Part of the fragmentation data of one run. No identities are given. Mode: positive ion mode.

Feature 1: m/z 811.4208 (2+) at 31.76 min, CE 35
mass/charge	Relative intensity
308.2487	5
666.0273	23
666.9166	8
680.0443	76
680.9226	23
722.6656	20
723.5133	5
728.0062	9
736.6081	100
737.3865	26
787.9327	10
788.6118	10
793.2800	7
794.1585	5
995.4294	5
1065.4070	11
1066.4563	8
1164.4285	20
1165.4534	19
1166.4894	7
1221.4594	10
1222.5586	10

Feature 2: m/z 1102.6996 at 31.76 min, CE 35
mass/charge	Relative intensity
339.1227	7
485.2512	22
486.2456	21
487.2748	5
504.2473	7
514.3005	5
536.1624	5
607.3085	13
608.2234	9
647.2637	26
648.2280	33
665.2513	95
666.2736	100
892.2206	11
893.2594	9
971.5336	5
989.0111	5
1043.9080	12
1044.5138	20
1074.4943	5
1083.5016	6
1084.6569	41

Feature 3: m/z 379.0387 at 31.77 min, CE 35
mass/charge	Relative intensity
309.9598	100
311.0246	64

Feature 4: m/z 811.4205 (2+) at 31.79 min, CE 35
mass/charge	Relative intensity
308.2086	5
665.7503	16
666.4476	27
680.0598	97
680.9806	22
722.6423	29
723.4015	5
727.6196	6
728.4083	6
736.3166	74
737.0007	100
788.0623	24
788.9404	7
793.2105	16
994.3506	6
995.3723	5
1065.4082	14
1066.4066	10
1164.4476	27
1165.5122	22
1221.5205	14
1222.5151	14

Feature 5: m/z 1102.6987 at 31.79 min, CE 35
mass/charge	Relative intensity
339.1425	6
372.2502	5
391.3331	5
485.3831	21
486.3070	22
487.3267	6
504.1580	8
514.0621	6
515.2271	5
607.3187	10
608.2192	11
632.2229	6
647.2458	22
648.2974	29
665.2104	85
666.3333	100
892.3934	7
971.4005	4
989.4792	5
1044.3540	20
1083.8525	16
1084.5720	33

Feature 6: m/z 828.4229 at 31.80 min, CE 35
mass/charge	Relative intensity
324.7856	26
325.3900	17
469.3207	16
486.7208	53
609.6405	15
648.3629	45
686.2034	19
691.4147	13
696.1575	17
699.3806	39
700.3233	100
701.1415	41
701.9307	15
737.0091	55
744.7753	17
745.5847	15
753.3223	13
764.2100	21
792.2684	26
793.3942	56
794.7949	12
805.3353	17

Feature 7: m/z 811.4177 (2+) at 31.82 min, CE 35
mass/charge	Relative intensity
308.1367	4
665.7408	10
666.3859	24
679.7356	28
680.3859	71
722.6568	18
723.4166	7
727.6032	6
728.5717	6
736.6168	100
737.4289	29
787.8787	5
788.6331	7
793.0545	10
794.1492	7
1065.3760	8
1066.3665	9
1164.4778	19
1165.5166	22
1166.5509	7
1221.6332	11
1222.5020	10

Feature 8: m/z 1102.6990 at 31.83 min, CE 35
mass/charge	Relative intensity
339.1187	11
391.1639	5
485.2965	26
486.2685	21
487.3721	6
504.1837	9
514.2159	5
598.2312	6
607.4531	7
608.3364	11
647.1998	25
648.2637	25
665.2269	93
666.2082	100
891.3042	6
892.3530	10
893.4200	9
971.4663	7
1043.3027	5
1044.3662	22
1083.4374	13
1084.5416	43

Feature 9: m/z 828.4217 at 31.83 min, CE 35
mass/charge	Relative intensity
233.0798	19
307.3813	24
325.0724	100
433.3077	19
469.3002	58
486.5828	47
648.7830	24
673.9250	20
689.9401	22
697.1262	22
699.5944	26
700.9888	24
731.4968	19
736.8118	24
744.9391	21
748.6848	23
753.2026	36
786.9738	32
804.6460	42
809.3990	36
810.4767	17
818.1501	18

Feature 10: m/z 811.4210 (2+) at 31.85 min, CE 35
mass/charge	Relative intensity
666.0621	19
666.9359	4
680.0353	64
680.8500	13
722.6375	17
723.4285	4
727.6206	4
728.4166	4
736.6117	100
737.4503	19
788.1093	15
793.1820	7
793.9338	4
994.4035	5
995.4029	3
1065.4268	7
1066.4236	7
1164.4469	19
1165.4653	15
1166.5074	5
1221.4359	9
1222.4795	9

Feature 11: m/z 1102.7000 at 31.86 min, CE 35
mass/charge	Relative intensity
339.1985	8
340.1840	3
391.2439	4
485.2722	15
486.2139	24
487.2445	7
504.2469	5
505.2447	5
607.2205	9
608.2540	5
647.2120	24
648.3127	20
665.2310	66
666.2012	100
860.4829	3
892.2933	6
893.4211	6
971.3562	3
989.5413	5
1043.3575	4
1044.2573	25
1084.5037	33

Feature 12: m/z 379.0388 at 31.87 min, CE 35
mass/charge	Relative intensity
309.9813	95
310.9533	100

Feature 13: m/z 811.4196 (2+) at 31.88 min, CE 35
mass/charge	Relative intensity
308.2473	4
665.8055	14
666.4726	16
680.0679	80
680.9031	12
722.3077	10
723.0474	14
727.6884	7
736.5731	100
737.4449	18
788.0688	19
788.8719	4
792.8257	4
793.7200	9
994.3467	6
1065.3467	10
1066.4183	7
1164.4540	22
1165.4595	15
1166.5238	5
1221.4907	11
1222.4640	10

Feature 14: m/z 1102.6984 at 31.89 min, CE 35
mass/charge	Relative intensity
339.1837	8
340.1561	4
391.2571	4
485.2650	15
486.2556	21
487.2266	5
504.1719	5
505.1262	4
514.1963	4
607.2528	14
608.2421	8
647.2917	21
648.3480	30
665.1967	66
666.2331	100
874.1110	4
892.3859	7
893.5120	7
971.4059	4
1044.3763	32
1083.9639	7
1084.6492	31

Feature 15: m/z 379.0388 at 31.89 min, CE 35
mass/charge	Relative intensity
310.0225	67
310.9886	100

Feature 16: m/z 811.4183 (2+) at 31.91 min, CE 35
mass/charge	Relative intensity
308.1872	6
665.8211	15
666.4738	25
679.7507	43
680.4117	73
722.3749	14
723.0192	25
727.9520	10
736.2812	53
736.9578	100
788.1385	25
788.8851	9
793.0229	8
793.8533	9
994.4290	7
1065.3745	13
1066.4834	10
1164.4408	25
1165.4915	29
1166.4934	8
1221.5334	12
1222.4816	15

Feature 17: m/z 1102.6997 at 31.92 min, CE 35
mass/charge	Relative intensity
339.2517	7
372.1961	4
485.2717	21
486.2523	27
487.1828	8
504.2772	8
505.2842	4
607.2789	7
608.4235	9
647.1686	28
648.3521	23
665.2084	88
666.1969	100
746.3290	5
891.3414	6
892.3214	10
893.3593	5
989.3992	6
1043.5371	6
1044.4531	23
1083.5640	10
1084.5028	37

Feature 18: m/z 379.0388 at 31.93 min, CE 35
mass/charge	Relative intensity
309.9727	100
310.9421	85

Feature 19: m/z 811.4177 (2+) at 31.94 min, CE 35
mass/charge	Relative intensity
666.1181	27
666.9665	5
680.1177	78
680.9448	14
722.7222	24
723.4975	8
727.9493	5
736.2484	36
736.9246	100
737.8329	5
788.0648	16
788.9690	5
793.1235	7
793.7780	6
994.3135	5
1065.3762	11
1066.4404	7
1164.4008	16
1165.4197	22
1166.4841	5
1221.4427	9
1222.5032	11

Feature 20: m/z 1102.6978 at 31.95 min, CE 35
mass/charge	Relative intensity
339.2462	7
391.3411	6
485.3513	25
486.2332	15
487.2499	14
514.2487	6
536.2689	4
607.2095	12
608.3366	18
633.2593	6
647.1643	20
648.2797	36
665.2067	76
666.2523	100
834.9137	6
874.8235	4
892.3868	10
893.2394	9
971.4132	6
989.4597	4
1044.3274	32
1084.4229	42

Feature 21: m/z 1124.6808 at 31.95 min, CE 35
mass/charge	Relative intensity
863.4551	3
864.4138	4
949.4933	3
994.4917	3
995.5460	8
1037.6592	2
1038.6243	6
1065.6682	42
1066.5642	100
1067.6508	6
1096.5861	3
1105.5017	7
1106.5392	27

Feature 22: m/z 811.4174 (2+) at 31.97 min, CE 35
mass/charge	Relative intensity
666.0349	28
666.8685	5
680.0676	69
680.9969	14
722.6374	19
727.6954	7
728.4323	4
736.5739	100
737.3839	24
788.1393	19
788.9641	4
793.1402	6
793.8344	4
994.4122	5
995.4901	4
1065.3741	9
1066.3630	8
1164.5002	17
1165.4646	18
1166.5659	5
1221.4902	12
1222.5469	9

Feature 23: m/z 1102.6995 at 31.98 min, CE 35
mass/charge	Relative intensity
339.1527	8
391.3640	4
485.2847	18
486.2679	30
487.2565	6
504.2230	5
505.2277	4
536.3583	4
607.3694	6
647.2479	23
648.3371	33
665.1831	84
666.1812	100
835.1781	5
892.2572	12
893.2390	5
971.4203	7
989.3827	4
1044.3905	31
1074.5409	4
1083.7330	5
1084.5894	40

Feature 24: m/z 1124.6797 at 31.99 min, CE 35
mass/charge	Relative intensity
863.4396	3
864.4637	3
994.5546	5
995.5231	8
1037.5642	4
1038.6632	6
1065.5352	59
1066.5509	100
1067.6589	7
1095.4287	2
1096.6304	3
1105.5825	16
1106.5719	26

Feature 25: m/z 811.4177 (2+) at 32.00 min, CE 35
mass/charge	Relative intensity
308.2133	4
666.0698	23
666.9326	4
679.7355	38
680.4441	46
722.6162	23
723.5246	4
728.0668	4
736.5209	100
737.4191	20
788.0439	18
788.8952	4
793.0659	8
794.0236	5
994.4568	4
1065.4067	9
1066.4390	7
1164.4193	22
1165.4247	13
1166.3896	5
1221.4509	11
1222.5065	8

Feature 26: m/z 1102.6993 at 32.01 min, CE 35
mass/charge	Relative intensity
339.1691	6
485.3008	15
486.2593	20
487.2896	10
504.3659	7
599.3909	3
607.2948	14
608.2515	11
647.2568	25
648.3502	25
665.3537	100
666.3383	88
746.4376	5
860.2711	6
892.2522	6
893.2523	7
971.4965	5
989.3872	3
1044.2820	43
1074.3354	3
1083.5405	7
1084.4849	33

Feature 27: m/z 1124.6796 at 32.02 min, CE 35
mass/charge	Relative intensity
863.4111	2
864.4895	3
994.5699	5
995.5458	8
1037.5991	3
1038.5527	6
1065.5793	57
1066.5583	100
1067.6234	6
1096.6056	3
1105.5146	14
1106.5601	26

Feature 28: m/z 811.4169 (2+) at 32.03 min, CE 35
mass/charge	Relative intensity
308.3007	4
665.8082	16
666.5114	21
680.0228	100
680.9847	14
722.5359	25
723.4005	6
727.6894	10
736.2572	66
736.9865	94
788.0762	21
788.9207	5
793.0986	10
793.9214	5
994.4081	7
1065.3469	14
1066.4236	9
1164.4580	28
1165.4604	19
1166.4995	4
1221.5634	15
1222.6023	12

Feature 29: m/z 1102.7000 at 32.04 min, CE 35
mass/charge	Relative intensity
339.0813	8
340.1766	5
357.3184	4
391.1436	4
485.1942	17
486.2126	23
487.3840	4
504.2532	5
607.3262	11
608.3708	6
647.3007	21
648.2909	27
665.2572	73
666.2969	100
874.6760	4
892.3048	12
893.3337	6
989.3917	7
1043.2700	5
1044.2909	25
1083.6204	10
1084.5709	31

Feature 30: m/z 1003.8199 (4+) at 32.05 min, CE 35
mass/charge	Relative intensity
765.4153	35
828.3389	13
837.4181	33
871.4048	40
872.0142	21
906.9872	49
943.8243	37
944.5844	13
957.4834	58
1050.3145	22
1063.5886	47
1092.0898	17
1100.4121	35
1126.9521	26
1135.7996	15
1141.6145	63
1170.0081	100
1170.8225	32
1192.3989	16
1205.6663	19
1241.0066	13
1241.8127	27

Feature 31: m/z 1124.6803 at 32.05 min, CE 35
mass/charge	Relative intensity
863.4565	3
864.5068	3
949.5118	2
994.5393	5
995.5266	8
1037.5698	3
1038.5536	6
1062.6582	2
1065.5341	48
1066.5461	100
1067.5940	7
1096.5295	4
1105.5928	10
1106.5592	26
1107.6212	2

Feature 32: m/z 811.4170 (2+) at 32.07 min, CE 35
mass/charge	Relative intensity
665.7470	8
666.5019	19
679.7870	36
680.4288	47
722.6030	21
723.4274	4
727.7290	5
736.5739	100
737.3893	22
787.8021	8
788.4926	11
793.1124	7
793.9379	5
994.3226	4
995.3667	4
1065.3568	8
1066.3538	6
1164.4369	18
1165.5037	15
1166.5667	4
1221.4619	9
1222.4844	8

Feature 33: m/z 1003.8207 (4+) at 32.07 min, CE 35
mass/charge	Relative intensity
801.7996	21
837.3694	35
857.0598	21
865.8650	23
871.4978	24
894.5011	15
906.9052	45
943.8082	29
947.2661	17
957.5110	100
984.5137	17
1049.8656	17
1063.5140	33
1100.2885	19
1136.0347	18
1141.5911	52
1170.0199	70
1170.7703	29
1205.2188	16
1205.8191	28
1241.1112	30
1241.7400	19

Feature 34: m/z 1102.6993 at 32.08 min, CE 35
mass/charge	Relative intensity
339.1498	9
485.2388	18
486.2739	18
487.2071	4
504.1721	8
505.1325	5
514.3109	4
607.1541	10
608.3137	11
647.1462	26
648.1641	31
665.1942	100
666.3433	86
834.4774	5
835.4229	4
892.2893	9
971.2478	7
989.3822	7
1043.2034	7
1044.3196	23
1083.5305	8
1084.5247	38

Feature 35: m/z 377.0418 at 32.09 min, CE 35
mass/charge	Relative intensity
307.9745	51
308.9329	100

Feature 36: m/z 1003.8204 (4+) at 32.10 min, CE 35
mass/charge	Relative intensity
757.2830	12
801.6448	14
828.5481	26
837.3527	21
865.8558	13
871.7738	21
906.8451	45
907.5464	16
944.0396	23
957.4166	100
1041.0342	16
1049.6891	26
1051.0415	11
1054.8051	11
1063.4922	33
1064.1511	13
1113.2489	19
1141.6666	47
1170.1287	65
1205.6738	54
1241.3425	19
1242.4349	24

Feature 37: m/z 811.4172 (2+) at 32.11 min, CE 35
mass/charge	Relative intensity
308.1676	4
665.8456	12
666.4863	14
679.7449	30
680.4376	46
681.3787	4
722.6849	18
727.5732	6
736.5732	100
737.3638	21
788.0799	18
788.9386	5
793.0778	7
793.9406	4
994.4219	5
1065.3926	8
1066.4136	5
1164.4092	20
1165.4604	16
1166.5300	4
1221.5278	10
1222.5081	8

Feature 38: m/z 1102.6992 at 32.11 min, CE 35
mass/charge	Relative intensity
339.1986	8
391.3003	6
485.2977	23
486.3081	22
487.2164	5
504.0954	6
607.1989	14
608.3805	8
632.4589	5
633.2792	6
647.2104	29
648.2056	32
665.2357	88
666.3527	100
835.3461	4
892.4344	8
893.2205	7
971.3143	6
989.3530	4
1044.3497	28
1083.5715	8
1084.4867	37

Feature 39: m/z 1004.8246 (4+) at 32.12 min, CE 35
mass/charge	Relative intensity
828.4478	18
837.4830	29
871.3643	32
872.2034	18
907.1451	62
943.8070	17
957.3129	47
957.9331	52
958.5769	19
1050.0813	42
1063.8904	45
1100.7087	33
1113.1226	19
1127.1924	20
1136.0386	19
1141.9203	63
1169.8047	16
1170.4921	100
1205.5524	17
1206.3484	19
1241.0194	22
1241.7490	27

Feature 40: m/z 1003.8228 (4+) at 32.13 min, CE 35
mass/charge	Relative intensity
737.3040	36
757.2649	24
765.4948	19
828.1702	23
837.3499	49
865.7456	33
871.4023	65
906.8276	56
943.8927	32
957.4921	100
958.3721	22
1049.9248	69
1063.6926	41
1100.4146	48
1126.9379	22
1135.8865	39
1141.7358	69
1169.9790	68
1170.6533	48
1205.4296	34
1206.1318	48
1241.1548	38

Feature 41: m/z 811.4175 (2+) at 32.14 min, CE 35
mass/charge	Relative intensity
666.1902	23
667.0162	4
680.1337	60
681.0526	15
722.9022	20
727.7469	5
728.6143	6
736.7160	100
737.4481	24
788.2414	17
788.9197	5
793.2139	6
793.9935	7
995.5634	4
1065.3308	7
1066.4357	12
1164.5408	13
1165.4701	19
1166.5098	6
1221.4497	9
1222.4890	10
1223.5129	3

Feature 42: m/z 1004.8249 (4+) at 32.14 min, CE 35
mass/charge	Relative intensity
766.1113	18
838.1639	17
866.1141	17
871.6007	47
907.1420	53
907.9878	21
944.2632	38
957.6565	100
958.5122	44
1050.1688	37
1051.0464	18
1064.0933	46
1100.6641	42
1101.5049	17
1136.1406	22
1141.8453	47
1142.6050	31
1170.3340	98
1171.1997	57
1206.6753	21
1241.3599	40
1242.2842	48

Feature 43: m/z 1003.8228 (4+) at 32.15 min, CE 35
mass/charge	Relative intensity
504.3015	8
529.4515	9
645.4369	15
667.0650	24
691.1938	10
727.6142	11
828.1073	25
837.2903	39
841.3147	14
893.5027	30
981.4408	9
984.3135	8
1048.8430	18
1058.5471	100
1069.0363	33
1098.4645	8
1100.4298	15
1123.0171	21
1127.5833	50
1170.4076	20
1253.8810	20
1433.4884	18

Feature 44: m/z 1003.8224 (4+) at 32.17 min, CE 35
mass/charge	Relative intensity
765.4924	17
837.3007	42
837.9452	17
865.9430	31
871.5353	49
894.5244	24
906.8966	57
934.7216	24
943.9178	27
957.3821	98
957.9824	42
984.5032	21
1041.1438	21
1050.3547	24
1063.4695	45
1100.5660	42
1112.8726	18
1136.0203	24
1141.5940	60
1170.1829	100
1205.6104	36
1241.1819	32

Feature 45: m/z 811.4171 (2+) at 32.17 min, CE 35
mass/charge	Relative intensity
308.2834	3
665.7266	13
666.5047	15
680.0313	67
680.9935	11
722.2980	6
723.0818	14
727.6324	6
728.4257	3
736.5560	100
737.3719	20
788.0989	16
788.9634	3
793.4927	9
994.4534	5
1065.3176	11
1066.3357	5
1164.4553	20
1165.4863	16
1166.5566	4
1221.4907	10
1222.4969	7

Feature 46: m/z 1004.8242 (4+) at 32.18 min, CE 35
mass/charge	Relative intensity
837.9795	30
866.1224	23
871.6943	53
872.4633	21
907.0927	39
944.0712	33
957.6919	100
958.5734	26
1049.8666	25
1050.6941	27
1063.7849	37
1100.7468	25
1113.5477	21
1127.0726	21
1136.2789	24
1141.8344	59
1142.7915	22
1170.0289	29
1170.6293	77
1205.8661	39
1241.4784	44
1242.3647	30

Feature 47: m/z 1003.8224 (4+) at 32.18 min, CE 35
mass/charge	Relative intensity
637.1449	11
712.9692	14
801.9429	18
818.3782	23
871.0797	21
946.0256	12
968.2092	30
1019.4991	19
1048.3994	81
1132.6675	19
1133.6255	47
1139.2380	19
1161.0488	50
1203.9673	100
1205.6617	13
1416.2229	21
1464.8306	21

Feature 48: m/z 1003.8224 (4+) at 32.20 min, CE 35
mass/charge	Relative intensity
765.4586	15
801.9336	16
814.9677	16
828.3248	28
837.3643	42
865.8469	30
871.5464	74
907.0664	61
934.7866	16
943.8750	32
957.4790	89
1049.8866	30
1063.4736	44
1091.5001	16
1100.3588	37
1112.9454	18
1126.8713	16
1141.6797	51
1170.1420	100
1205.7185	22
1240.8226	23
1241.6777	19

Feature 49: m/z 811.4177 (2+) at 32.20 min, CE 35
mass/charge	Relative intensity
308.2190	4
666.0784	23
666.9046	4
679.8156	41
680.4904	43
722.6556	18
723.7134	5
728.0276	6
736.5389	100
737.3986	23
788.0377	20
788.9731	3
793.1263	8
794.0807	4
994.4089	5
1065.3187	9
1066.3989	7
1164.4761	23
1165.5061	15
1166.4712	4
1221.4885	10
1222.4968	7

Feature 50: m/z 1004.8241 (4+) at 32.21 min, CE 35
mass/charge	Relative intensity
765.4847	27
837.3297	23
865.9675	34
871.7234	47
907.1973	81
944.0078	31
957.2953	37
957.9410	81
958.6337	30
1050.0808	48
1063.6389	42
1064.6440	22
1100.6898	39
1113.4403	22
1136.2441	26
1141.4894	22
1142.1885	78
1170.3025	100
1171.1833	58
1205.7678	37
1241.3130	46
1242.2305	37

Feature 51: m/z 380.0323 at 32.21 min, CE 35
mass/charge	Relative intensity
309.9952	10
311.0336	43
311.9525	100

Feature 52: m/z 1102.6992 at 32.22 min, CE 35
mass/charge	Relative intensity
339.1972	11
391.3533	4
485.2490	18
486.1680	21
487.2440	7
504.2935	5
536.2715	5
607.2087	8
608.4071	13
633.4007	4
647.3219	24
648.3578	32
665.2203	70
666.3116	100
835.2090	5
892.4365	10
893.2889	5
971.5653	4
989.4133	5
1043.6943	8
1044.4747	22
1084.4785	37

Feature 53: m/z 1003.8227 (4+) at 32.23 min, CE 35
mass/charge	Relative intensity
802.0721	20
815.0140	17
837.5469	30
866.0785	25
871.5135	49
906.9028	47
907.5255	13
934.9597	14
943.7322	23
957.5063	89
958.2100	13
1049.8154	27
1050.5253	18
1063.4865	49
1100.3809	25
1100.9884	24
1135.9888	20
1141.6156	50
1170.2305	100
1192.8247	13
1205.6343	25
1241.0510	16

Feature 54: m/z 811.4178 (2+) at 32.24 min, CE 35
mass/charge	Relative intensity
308.1714	4
666.0862	21
666.9131	7
679.8125	34
680.4774	38
722.6558	18
723.4135	4
727.6833	6
736.6014	100
737.4153	16
788.1074	16
788.9427	4
793.5410	7
994.3452	4
995.4421	4
1065.4580	10
1066.4475	5
1164.4595	19
1165.4767	16
1166.3743	4
1221.5161	11
1222.5605	9

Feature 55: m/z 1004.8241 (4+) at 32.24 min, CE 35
mass/charge	Relative intensity
837.8502	18
865.9069	19
871.5951	46
906.9280	23
907.6704	33
943.9833	27
957.7024	90
958.6240	36
1049.7988	20
1050.5142	28
1063.5406	20
1064.1934	20
1100.7388	31
1113.7809	17
1136.1349	15
1141.8623	43
1142.6655	33
1170.3594	100
1171.2610	30
1205.8615	30
1241.3254	33
1242.3022	23

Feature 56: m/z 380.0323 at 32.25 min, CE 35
mass/charge	Relative intensity
310.0850	10
311.0647	33
311.9558	100

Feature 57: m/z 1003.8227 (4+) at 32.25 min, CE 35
mass/charge	Relative intensity
383.0823	27
501.3761	12
693.1046	13
709.2360	37
876.5481	19
878.0410	39
943.3228	20
948.4655	11
970.9369	28
1033.3965	12
1081.6360	22
1100.6626	18
1129.4996	15
1135.8799	16
1141.5002	15
1152.4016	23
1169.8418	16
1195.3484	100
1205.3916	21
1392.3788	14
1410.7174	16
1605.5992	12

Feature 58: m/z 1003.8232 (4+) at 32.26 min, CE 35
mass/charge	Relative intensity
765.3856	14
828.1395	15
837.9388	19
866.0294	37
871.4818	39
906.9197	40
907.5554	18
934.7191	13
943.7914	33
957.4268	60
958.0959	32
1049.7872	35
1050.4539	15
1063.7192	49
1100.6167	47
1113.2733	14
1127.0924	18
1135.7805	14
1141.7036	67
1170.1396	100
1205.6904	34
1241.2643	31

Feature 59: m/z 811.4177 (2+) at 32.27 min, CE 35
mass/charge	Relative intensity
308.1476	3
665.7893	12
666.5010	13
680.0352	74
681.0032	9
722.6037	22
727.6250	7
736.5746	100
737.4460	17
788.0818	16
792.7251	3
793.5257	7
994.3586	6
995.3777	3
1065.3713	10
1066.3688	6
1164.4441	19
1165.4873	14
1166.4950	5
1221.4625	12
1222.4839	9
1223.4999	3

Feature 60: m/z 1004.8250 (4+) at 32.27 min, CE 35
mass/charge	Relative intensity
765.7880	17
801.6409	16
828.4752	18
837.5717	28
865.9791	27
871.4954	41
872.3779	22
907.0763	74
944.3608	17
957.4238	53
958.0874	61
1050.4785	29
1063.6777	41
1100.7366	36
1136.0718	27
1141.6926	59
1142.6060	18
1170.2468	100
1171.0062	36
1206.4119	28
1241.2845	39
1242.2500	19

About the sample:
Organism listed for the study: Spinacia oleracea
Mass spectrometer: LTQ-FT (Thermo Fisher Scientific)
Sample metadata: organism: Spinacia oleracea; treatment: UV cut film; tissue: leaf; cultivar: Nihon
Accession: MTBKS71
